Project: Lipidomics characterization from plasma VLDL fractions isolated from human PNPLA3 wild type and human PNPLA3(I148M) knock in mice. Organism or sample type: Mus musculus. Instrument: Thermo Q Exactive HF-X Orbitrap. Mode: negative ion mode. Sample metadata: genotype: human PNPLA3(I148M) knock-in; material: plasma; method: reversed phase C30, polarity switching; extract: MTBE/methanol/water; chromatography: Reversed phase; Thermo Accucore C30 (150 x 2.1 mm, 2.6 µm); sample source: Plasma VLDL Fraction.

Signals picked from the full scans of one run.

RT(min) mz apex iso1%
8.20 249.0467 8.4e5 -
8.23 248.8972 5.7e5 -
8.36 248.9446 3.4e5 -
8.40 248.9010 8.3e5 -
8.51 249.0440 7.7e5 -
8.54 249.0020 2.7e5 -
8.68 248.9448 3.4e5 -
8.70 249.0490 5.9e5 -
8.71 248.9014 8.5e5 -
8.73 350.8675 3.4e5 -
8.73 233.9309 2.4e5 -
8.73 207.9309 2.1e5 -
8.77 248.9041 7.5e5 -
8.85 249.0423 6.5e5 -
8.85 248.9407 3.1e5 -
8.86 248.9005 8.1e5 -
9.19 249.0467 8.3e5 -
9.20 248.9447 2.8e5 -
9.36 248.9405 3.0e5 -
9.39 249.0425 7.0e5 -
9.47 248.8966 5.8e5 -
9.53 248.9493 2.9e5 -
9.78 249.0465 8.3e5 -
9.84 248.9010 8.1e5 -
9.91 248.9493 2.5e5 -
9.92 248.9537 4.0e5 -
9.94 212.9105 6.0e5 -
9.94 350.8675 2.7e5 -
9.94 207.9309 2.1e5 -
9.98 248.9038 7.7e5 -
10.03 248.8975 6.0e5 -
10.06 248.9537 4.3e5 -
10.09 249.0502 3.9e5 -
10.16 231.9316 9.2e5 -
10.16 249.0430 7.8e5 -
10.25 701.5852 2.9e5 46
10.31 346.8720 1.5e6 -
10.31 348.8697 1.1e6 -
10.31 560.8760 4.0e5 -
10.31 312.9110 2.9e5 -
10.35 249.0020 3.0e5 -
10.37 248.9406 2.9e5 -
10.40 231.9316 9.1e5 -
10.40 233.9309 2.4e5 -
10.53 248.8962 3.8e5 -
10.57 248.9536 4.0e5 -
10.59 248.9015 8.6e5 -
10.59 249.0410 4.1e5 -
10.72 249.0454 8.7e5 -
10.79 248.9493 2.6e5 -
10.84 248.9972 3.1e5 -
10.97 212.9106 1.9e6 -
10.97 248.8996 8.8e5 -
10.99 249.0491 6.3e5 -
11.16 248.9052 4.7e5 -
11.16 212.9105 3.2e5 -
11.28 249.0021 3.0e5 -
11.47 249.0454 8.8e5 -
11.55 248.9011 8.5e5 -
11.63 248.9972 3.0e5 -
11.72 249.0407 3.8e5 -
11.80 248.9406 3.6e5 -
11.81 249.0061 3.4e5 -
11.83 248.9493 2.4e5 -
11.87 346.8721 1.3e6 -
11.87 348.8697 9.7e5 -
11.87 248.8974 7.6e5 -
11.87 560.8762 2.5e5 -
11.90 249.0497 5.7e5 -
11.91 248.9448 3.5e5 -
11.93 249.0018 2.7e5 -
11.99 798.6075 5.3e5 -
12.00 249.0455 9.1e5 -
12.03 797.6039 1.1e6 -
12.08 719.5876 3.3e5 -
12.11 263.9854 2.3e5 -
12.19 248.8973 6.4e5 -
12.19 850.5617 2.2e5 49
12.22 729.6166 3.2e6 51
12.22 468.9419 6.3e5 17
12.22 262.0750 2.1e5 -
12.22 572.8220 2.0e5 -
12.24 518.9158 9.6e5 -
12.24 516.9187 7.9e5 20
12.24 709.6477 6.5e5 47
12.24 520.9123 6.3e5 -
12.24 536.8641 5.1e5 -
12.24 482.9577 4.7e5 -
12.24 514.9216 3.7e5 -
12.24 466.9446 3.6e5 -
12.24 458.8946 3.1e5 -
12.24 588.8356 2.8e5 -
12.24 506.8717 2.7e5 24
12.24 532.9314 2.0e5 -
12.24 480.9606 2.0e5 41
12.25 500.9062 3.2e5 -
12.27 426.9681 1.1e6 10
12.27 312.0428 9.3e5 9
12.27 502.9033 8.5e5 19
12.27 280.9398 7.0e5 -
12.27 396.8912 6.9e5 -
12.27 384.9357 4.3e5 -
12.27 280.9828 4.2e5 -
12.27 248.9429 3.5e5 -
12.27 456.9605 2.9e5 -
12.27 522.9101 2.4e5 -
12.27 542.8555 2.4e5 -
12.27 584.8410 2.4e5 -
12.27 398.8865 2.3e5 -
12.27 249.9638 2.3e5 -
12.28 552.8771 6.8e5 -
12.28 538.8608 6.1e5 19
12.28 506.8972 6.1e5 21
12.28 550.8802 5.6e5 -
12.28 383.0799 4.2e5 -
12.28 492.8560 3.1e5 -
12.28 472.9358 3.1e5 -
12.28 456.8978 2.5e5 -
12.28 548.8830 2.1e5 -
12.30 554.8739 4.7e5 -
12.30 484.9548 4.5e5 18
12.31 586.8379 3.2e5 -
12.31 460.8918 2.1e5 -
12.31 505.9035 2.0e5 -
12.33 556.8704 3.3e5 -
12.33 490.8586 2.2e5 -
12.33 534.8671 2.1e5 -
12.34 782.6395 5.6e6 44
12.34 293.1762 3.4e5 -
12.34 850.6269 3.2e5 46
12.34 781.6328 2.2e5 -
12.35 248.9851 1.0e6 -
12.35 249.0017 3.2e5 -
12.37 249.0496 6.9e5 -
12.37 249.0410 4.6e5 -
12.37 371.1189 3.4e5 -
12.37 777.6352 2.3e5 58
12.37 722.6178 2.0e5 -
12.38 740.5480 8.6e6 39
12.38 808.5357 3.2e5 36
12.40 739.5416 5.6e5 -
12.43 212.9106 2.6e5 -
12.46 248.9044 6.6e5 -
12.53 249.0406 3.5e5 -
12.53 378.9186 2.0e5 -
12.59 248.9491 2.2e5 -
12.61 826.5617 2.8e5 62
12.64 249.0060 3.8e5 -
12.65 248.9404 3.3e5 -
12.72 248.9447 3.3e5 -
12.74 249.0487 8.0e5 -
12.77 346.8720 9.8e5 -
12.77 348.8697 7.6e5 -
12.77 296.9819 2.4e5 -
12.77 560.8759 2.3e5 -
12.84 802.5618 5.3e5 51
12.89 249.0018 3.3e5 -
12.93 249.0453 8.8e5 -
13.02 248.9013 9.0e5 -
13.02 249.0422 7.9e5 -
13.14 248.8976 7.5e5 -
13.14 622.8616 2.0e5 -
13.15 359.1082 2.1e5 -
13.18 570.8906 2.5e5 -
13.18 813.5987 2.2e5 72
13.19 797.6058 2.4e7 47
13.19 796.5998 1.5e6 -
13.19 865.5932 1.1e6 45
13.19 343.0873 8.0e5 -
13.19 933.5812 3.4e5 53
13.19 248.9445 3.0e5 -
13.19 620.8644 2.9e5 -
13.19 518.9158 2.6e5 -
13.19 516.9187 2.6e5 -
13.19 470.9392 2.4e5 -
13.19 468.9417 2.1e5 -
13.19 608.8461 2.0e5 -
13.21 426.9680 7.6e5 9
13.21 502.9030 3.1e5 -
13.21 506.8969 2.3e5 -
13.21 737.5834 2.0e5 -
13.22 329.1082 2.2e6 11
13.22 371.1188 3.7e5 -
13.22 316.0962 2.9e5 -
13.22 574.8848 2.4e5 -
13.24 586.9035 2.5e5 -
13.24 343.1239 2.1e5 -
13.25 504.9002 2.8e5 -
13.27 346.8721 1.3e6 -
13.27 348.8697 8.5e5 -
13.27 356.9011 4.9e5 -
13.27 560.8762 3.9e5 -
13.27 249.0059 2.7e5 -
13.27 572.8878 2.7e5 -
13.27 358.8994 2.4e5 -
13.27 606.8489 2.2e5 -
13.27 350.8675 2.1e5 -
13.28 383.0799 3.9e5 -
13.31 249.0484 7.3e5 -
13.31 248.9405 2.9e5 -
13.31 584.9062 2.1e5 -
13.37 248.9015 8.6e5 -
13.40 248.8984 7.6e5 -
13.47 249.0017 2.9e5 -
13.49 248.8969 5.6e5 -
13.52 709.5532 1.6e6 44
13.56 248.9041 8.1e5 -
13.68 249.0491 6.7e5 -
13.69 248.9002 8.5e5 -
13.69 249.0410 3.7e5 -
13.78 248.8973 7.2e5 -
13.80 348.8698 6.4e5 -
13.80 560.8761 2.5e5 -
13.84 212.9105 2.3e5 -
13.86 346.8721 1.3e6 -
13.86 663.5692 3.0e5 44
13.86 757.6471 2.0e5 47
13.87 249.0416 5.3e5 -
13.90 248.9016 8.3e5 -
13.96 249.0440 8.1e5 -
13.99 248.9492 2.5e5 -
14.16 248.9011 8.9e5 -
14.16 804.5768 2.0e5 -
14.22 296.9819 2.9e5 -
14.28 249.0442 8.2e5 -
14.30 248.9649 6.5e5 -
14.31 248.8969 6.0e5 -
14.37 248.9492 2.4e5 -
14.47 249.0405 3.4e5 -
14.49 1027.8676 2.6e6 70
14.49 1095.8551 4.1e5 70
14.49 1017.8384 2.4e5 80
14.49 249.9638 2.1e5 -
14.53 248.8980 6.8e5 -
14.55 1007.8985 3.2e5 77
14.64 830.5930 2.0e5 -
14.65 248.9450 2.6e5 -
14.69 249.0454 8.3e5 -
14.74 248.9421 3.2e5 -
14.90 249.0415 5.6e5 -
14.91 248.9016 8.1e5 -
15.00 248.9046 7.1e5 -
15.06 249.0491 6.5e5 -
15.06 346.8720 6.0e5 -
15.06 348.8697 4.6e5 -
15.12 248.9647 8.6e5 -
15.21 249.0020 3.2e5 -
15.24 248.8978 6.9e5 -
15.25 356.9010 2.9e5 -
15.30 249.0486 7.1e5 -
15.36 249.0411 5.4e5 -
15.37 212.9105 4.4e5 -
15.39 248.9973 3.1e5 -
15.42 249.0446 8.7e5 -
15.52 235.9261 7.4e6 4
15.52 346.8721 9.1e5 -
15.52 212.9105 8.8e5 -
15.52 348.8699 6.5e5 -
15.52 233.9307 5.7e5 -
15.52 303.9138 3.6e5 -
15.52 207.9308 3.0e5 -
15.52 248.9493 2.9e5 -
15.52 299.9189 2.8e5 -
15.52 560.8759 2.7e5 -
15.52 285.9093 2.3e5 -
15.52 250.9807 2.2e5 -
15.59 248.9011 9.0e5 -
15.64 249.0486 7.6e5 -
15.64 248.9052 5.4e5 -
15.91 248.8971 6.0e5 -
15.95 248.9614 3.2e6 5
16.03 248.9449 3.1e5 -
16.04 212.9104 2.2e5 -
16.06 346.8722 8.1e5 -
16.06 348.8698 6.6e5 -
16.06 498.7852 3.8e5 -
16.10 248.9406 3.7e5 -
16.23 378.9187 2.3e5 -
16.25 249.0425 7.2e5 -
16.26 212.9106 3.1e5 -
16.29 248.9044 6.2e5 -
16.39 248.9045 5.7e5 -
16.41 226.9656 3.0e5 -
16.48 249.0460 8.7e5 -
16.64 249.0417 6.0e5 -
16.72 248.9493 2.7e5 -
16.72 310.9311 2.7e5 -
16.78 467.4473 2.2e5 -
16.80 249.0448 8.1e5 -
16.85 212.9106 4.1e5 -
16.88 248.8981 7.2e5 -
16.88 249.0019 3.3e5 -
16.92 249.0489 6.5e5 -
16.95 248.9013 9.2e5 -
16.98 249.0422 6.9e5 -
17.10 781.6093 3.6e5 53
17.11 248.9614 3.0e6 -
17.11 713.6215 6.1e5 48
17.20 248.8996 7.6e5 -
17.20 242.9436 5.7e5 -
17.20 346.8720 3.3e5 -
17.24 248.9614 3.2e6 -
17.30 248.9029 8.1e5 -
17.32 248.9972 3.0e5 -
17.36 249.0060 3.4e5 -
17.55 248.9001 8.2e5 -
17.55 212.9105 7.5e5 -
17.55 346.8723 3.4e5 -
17.55 228.9053 2.8e5 -
17.55 348.8699 2.5e5 -
17.60 249.0460 8.5e5 -
17.66 249.0413 5.4e5 -
17.68 248.9013 8.3e5 -
17.70 248.8972 6.3e5 -
17.79 346.8721 3.5e5 -
17.79 248.9493 2.7e5 -
17.79 348.8698 2.6e5 -
17.85 249.0490 7.1e5 -
17.93 248.8971 5.7e5 -
17.93 481.4632 2.6e5 -
17.95 1011.8729 4.2e5 68
17.96 346.8722 3.0e5 -
18.01 248.9615 3.6e6 -
18.02 249.0416 5.5e5 -
18.05 248.9445 2.7e5 -
18.11 346.8720 5.0e5 -
18.11 348.8697 3.3e5 -
18.15 249.0419 6.1e5 -
18.21 248.9614 3.6e6 -
18.27 248.9043 7.2e5 -
18.29 346.8721 3.3e5 -
18.30 249.0462 7.7e5 -
18.34 212.9106 2.3e5 -
18.39 248.8967 5.4e5 -
18.39 348.8699 2.5e5 -
18.48 1011.8729 8.6e5 65
18.49 249.0029 3.2e5 -
18.55 248.8971 5.8e5 -
18.56 249.0463 8.3e5 -
18.58 495.4788 2.2e5 -
18.59 248.9055 4.2e5 -
18.65 257.9393 3.9e5 -
18.65 212.9105 2.3e5 -
18.67 248.9012 8.6e5 -
18.67 248.9448 3.0e5 -
18.67 346.8722 2.4e5 -
18.83 249.0430 7.2e5 -
18.83 346.8719 3.8e5 -
18.83 348.8699 2.6e5 -
18.84 249.0494 6.3e5 -
18.84 248.9971 3.2e5 -
19.03 346.8721 2.9e5 -
19.05 509.4942 2.0e5 -
19.11 249.0470 8.1e5 -
19.15 248.9006 8.4e5 -
19.19 249.0019 2.8e5 -
19.19 346.8721 2.8e5 -
19.19 248.9493 2.3e5 -
19.19 348.8698 2.1e5 -
19.28 248.8976 5.9e5 -
19.34 346.8720 2.6e5 -
19.37 249.0016 2.6e5 -
19.44 249.0415 5.4e5 -
19.50 248.9040 7.0e5 -
19.65 249.0062 3.0e5 -
19.65 248.9446 3.0e5 -
19.66 248.8996 7.7e5 -
19.69 248.9491 2.7e5 -
19.88 248.9400 2.8e5 -
19.93 346.8721 2.6e5 -
20.00 249.0450 7.9e5 -
20.06 248.9444 2.7e5 -
20.12 248.9030 7.8e5 -
20.19 346.8722 3.2e5 -
20.19 348.8698 2.8e5 -
20.26 248.9048 5.4e5 -
20.38 249.0456 8.6e5 -
20.38 249.0021 2.7e5 -
20.38 346.8722 2.7e5 -
20.47 249.0063 3.2e5 -
20.54 248.9013 8.0e5 -
20.57 248.9428 2.9e5 -
20.58 249.0419 6.0e5 -
20.58 249.0019 3.0e5 -
20.58 248.9494 2.0e5 -
20.67 249.0062 3.1e5 -
20.72 248.9444 2.5e5 -
20.80 249.0442 8.3e5 -
20.80 249.0017 2.8e5 -
20.82 249.0410 3.8e5 -
20.82 248.9405 3.2e5 -
20.82 230.9862 2.9e5 -
20.88 248.9492 2.1e5 -
20.90 248.9389 3.0e5 -
20.93 248.9050 5.8e5 -
20.98 346.8721 2.7e5 -
21.15 249.0073 3.3e5 -
21.15 518.9161 2.9e5 -
21.15 248.9493 2.9e5 -
21.15 516.9187 2.5e5 -
